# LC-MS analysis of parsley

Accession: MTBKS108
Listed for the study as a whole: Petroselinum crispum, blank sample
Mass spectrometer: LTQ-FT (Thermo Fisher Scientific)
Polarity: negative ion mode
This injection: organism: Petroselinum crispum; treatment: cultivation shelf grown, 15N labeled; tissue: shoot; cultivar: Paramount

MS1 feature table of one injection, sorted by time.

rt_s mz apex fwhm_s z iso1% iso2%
3398 557.1761 3.1e4 35 - - -
3398 557.1929 2.9e4 22 - - -
3398 556.9945 2.8e4 13 - - -
3400 557.1463 1.1e5 22 - - -
3400 1207.2816 8.4e4 22 - - -
3400 1170.1918 3.6e4 19 1 69 -
3400 1139.2278 2.7e4 14 1 61 -
3400 1168.1792 2.7e4 17 - - -
3400 996.3813 2.6e4 8 - - -
3404 513.1308 2.1e4 10 - - -
3406 1169.1886 6.3e4 19 - - -
3406 1153.2253 4.9e4 21 - - -
3406 1137.2517 2.9e4 19 1 52 -
3406 552.7681 2.5e4 10 - - -
3408 1190.3924 3.6e4 18 - - -
3408 507.1878 2.3e4 12 1 33 -
3408 645.1831 2.3e4 8 - - -
3408 549.3293 2.1e4 6 - - -
3410 1031.2755 3.1e4 19 - - -
3410 632.2536 2.6e4 14 - - -
3412 1145.2807 3.7e4 17 1 53 23
3416 957.3045 2.4e4 21 1 44 -
3418 943.2677 4.8e4 13 1 61 12
3418 665.2756 2.9e4 13 1 34 -
3423 787.2457 3.9e4 16 1 38 -
3423 605.1513 3.1e4 115 1 32 -
3425 557.1872 7.0e4 18 1 27 -
3427 587.1405 1.0e5 26 1 30 6
3427 1071.5038 2.8e4 13 1 51 18
3427 650.1440 2.4e4 204 - - -
3430 572.1353 7.5e4 17 2 51 -
3430 979.3257 3.7e4 13 1 52 22
3432 594.1298 6.4e4 15 2 62 -
3438 577.2289 1.1e5 15 1 29 5
3438 661.2441 3.9e4 17 1 39 -
3442 649.1405 7.4e4 204 - - -
3445 483.2447 9.9e4 16 1 22 4
3445 437.2391 3.4e4 16 1 22 -
3445 801.2039 2.2e4 22 1 49 16
3449 855.2353 4.8e4 19 1 45 13
3457 589.3227 6.5e4 17 1 29 -
3459 613.2498 6.6e4 17 1 30 -
3459 833.2511 6.4e4 17 1 44 11
3468 861.2459 3.5e4 16 1 42 15
3468 1087.3103 3.2e4 16 1 54 25
3475 577.2868 2.8e4 16 1 24 -
3477 663.2234 5.1e4 25 1 34 8
3480 1029.2679 8.5e4 25 1 60 19
3482 925.4807 2.5e4 14 1 58 -
3487 1205.3377 2.1e4 13 1 74 29
3491 933.3190 4.8e4 15 1 57 17
3498 664.2786 4.8e4 16 - - -
3498 735.2146 3.1e4 24 1 49 13
3500 589.3228 2.7e4 16 1 29 -
3502 903.3089 2.2e4 23 1 46 19
3505 857.2512 7.7e4 16 1 50 14
3511 523.2187 2.2e4 16 1 36 -
3514 669.3852 3.2e4 16 1 34 -
3514 949.3138 2.2e4 16 1 49 12
3516 577.2867 3.3e4 16 1 21 -
3521 663.2290 1.2e5 16 1 35 9
3521 863.2618 2.1e4 21 1 43 -
3523 497.2603 2.6e4 35 1 32 -
3525 663.2596 5.4e4 16 1 36 -
3530 979.3250 8.9e4 14 1 55 16
3530 755.3706 6.5e4 14 1 39 9
3530 933.3188 6.1e4 17 1 50 24
3530 333.1917 5.3e4 17 1 17 -
3530 779.1823 4.1e4 17 1 42 9
3533 379.1973 4.2e4 17 1 19 -
3537 689.2079 4.5e4 18 1 36 8
3537 735.2138 2.8e4 18 1 38 12
3540 599.2709 3.3e4 18 1 34 -
3540 857.2514 2.6e4 22 1 55 12
3546 645.2492 1.0e5 15 1 36 4
3548 763.2089 2.9e4 17 1 41 -
3550 1205.4048 5.5e4 15 1 74 24
3552 646.2681 5.7e4 17 - - -
3555 1173.3105 3.7e4 72 1 70 -
3557 1017.4407 2.7e4 14 1 47 17
3559 327.2177 6.2e4 17 1 20 -
3567 981.3046 7.6e4 15 1 54 19
3574 977.3669 2.6e4 15 1 45 12
3587 847.3396 3.9e4 20 1 43 14
3589 1029.2683 4.8e4 83 1 53 19
3592 571.2033 2.1e4 20 1 25 -
3594 925.4802 2.8e4 15 1 56 17
3613 663.2597 4.2e4 28 1 38 10
3613 645.2710 3.0e4 17 - - -
3613 962.2562 2.4e4 21 - - -
3613 967.4302 2.1e4 21 - - -
3615 710.2609 9.0e4 21 1 31 10
3615 683.2415 5.1e4 21 1 36 28
3615 781.2869 5.1e4 19 1 40 10
3615 1205.4063 3.0e4 21 1 59 42
3615 964.8362 2.7e4 21 - - -
3615 615.2394 2.6e4 19 1 47 -
3615 519.2147 2.5e4 21 - - -
3615 562.0761 2.1e4 21 - - -
3624 461.2393 2.1e4 17 1 30 -
3627 1051.4726 4.5e4 14 1 50 20
3629 631.2340 8.5e4 19 1 34 8
3634 359.2074 8.8e4 14 1 16 -
3634 403.1973 3.6e4 17 - - -
3659 1035.3350 5.4e4 15 1 52 18
3692 793.4371 6.6e4 15 1 46 12
3692 839.4427 4.0e4 15 1 47 13
3694 579.2446 2.5e4 18 1 35 -
3704 557.2599 4.3e4 15 1 29 -
3717 579.2445 3.3e4 17 1 29 6
3724 513.1400 3.5e4 35 1 25 4
3734 661.2437 2.1e4 20 1 38 -
3757 643.2601 4.3e4 15 1 29 7
3811 645.2491 3.0e4 18 1 35 -
3829 363.1810 8.4e4 21 1 21 -
3832 703.1659 2.4e4 28 1 40 -
3842 1005.4759 2.2e4 31 1 52 14
3873 559.2756 3.9e4 15 1 30 4
3886 703.1656 2.3e4 44 1 38 9
3904 647.3280 1.0e5 15 1 35 5
3909 809.2297 3.1e4 18 1 38 8
3919 559.2759 2.7e4 17 1 24 -
3921 644.2523 5.7e4 20 - - -
3921 775.2451 3.9e4 17 1 36 10
3921 661.2438 3.8e4 22 1 37 8
3965 309.0435 2.1e4 31 1 14 -
3973 859.2811 3.9e4 16 1 50 14
3978 693.3327 6.0e4 18 1 30 8
4027 883.4172 2.3e4 16 1 38 11
4170 613.3225 2.3e4 48 1 29 -
4203 923.3128 2.7e4 31 1 52 17
4276 923.3125 7.1e4 18 1 55 17
4296 711.3363 6.5e4 20 1 37 25
4296 1397.7368 3.7e4 13 1 65 35
4299 738.3552 4.8e4 18 1 28 9
4299 809.3816 2.8e4 18 1 40 11
4299 805.3271 2.1e4 23 1 38 -
4363 251.0711 2.6e4 9 - - -
4363 549.2728 2.3e4 12 1 19 -
4366 548.2715 1.0e5 21 1 24 5
4366 521.2526 7.9e4 23 1 23 30
4368 1017.5657 1.1e5 16 1 58 18
4368 249.1862 2.1e4 18 1 21 -
4370 252.0747 4.0e4 7 - - -
4377 251.0684 5.8e4 18 - - -
4381 675.3596 3.7e4 18 1 39 7
4384 507.2962 2.9e4 16 1 27 -
4386 843.1052 2.3e4 37 1 54 -
4388 1060.2190 8.1e4 21 1 75 25
4388 854.1451 3.4e4 21 1 55 17
4388 962.2562 2.6e4 30 - - -
4388 562.9553 2.5e4 30 - - -
4388 964.8360 2.4e4 30 - - -
4388 517.7207 2.3e4 32 - - -
4388 959.6902 2.1e4 30 - - -
4388 750.2104 2.1e4 28 - - -
4388 614.7437 2.1e4 32 - - -
4424 475.2594 3.1e4 18 1 22 -
4471 697.2278 5.9e4 18 1 37 8
4499 475.2593 7.9e4 20 1 27 3
4506 643.2335 2.2e4 17 1 40 9
4509 309.2069 2.8e4 20 1 20 -
4526 641.3541 2.1e4 53 - - -
4552 677.3750 1.0e5 18 1 29 6
4578 713.2591 1.2e5 16 1 39 8
4594 727.2384 2.1e4 21 1 44 9
4607 563.3116 6.0e4 23 1 25 4
4669 647.3277 2.9e4 18 1 31 6
4713 955.5571 3.3e4 18 1 56 15
4728 311.2228 3.8e4 20 1 17 -
4738 1353.7690 3.8e4 15 1 68 23
4740 689.3521 6.8e4 20 1 28 29
4740 716.3705 4.7e4 20 1 25 6
4795 955.5576 6.2e4 18 1 48 14
4815 311.2227 2.6e4 20 1 18 -
4826 631.3849 3.1e4 26 1 40 9
4826 677.3901 2.1e4 29 1 34 10
4828 513.3069 3.2e4 18 1 25 -
4831 549.2838 2.4e4 21 1 28 32
4852 653.3749 4.1e4 21 1 33 8
4903 559.3119 1.0e5 18 1 27 4
4929 655.3692 2.3e4 18 1 34 7
4950 863.4942 1.2e5 19 1 53 14
4950 449.2544 2.3e4 24 1 29 -
4962 951.5732 4.3e4 19 1 54 20
4964 444.9726 2.3e4 37 1 10 -
4969 380.9765 3.6e4 39 1 11 -
4971 593.2729 3.1e4 32 1 26 -
4971 505.3066 2.4e4 25 1 23 -
4974 1085.6581 2.1e4 20 1 58 15
4987 535.3122 2.7e4 19 1 25 -
4996 293.2120 3.5e4 24 1 20 -
5040 521.2649 4.9e4 31 1 23 2
5044 741.4055 9.1e4 18 1 39 9
5055 907.5578 6.5e4 18 1 43 11
5067 973.6055 3.5e4 20 1 41 13
5080 505.3067 4.6e4 35 1 28 5
5083 1085.6583 7.8e4 25 1 59 17
5083 564.3305 2.5e4 33 - - -
5116 875.4641 3.1e4 24 1 43 15
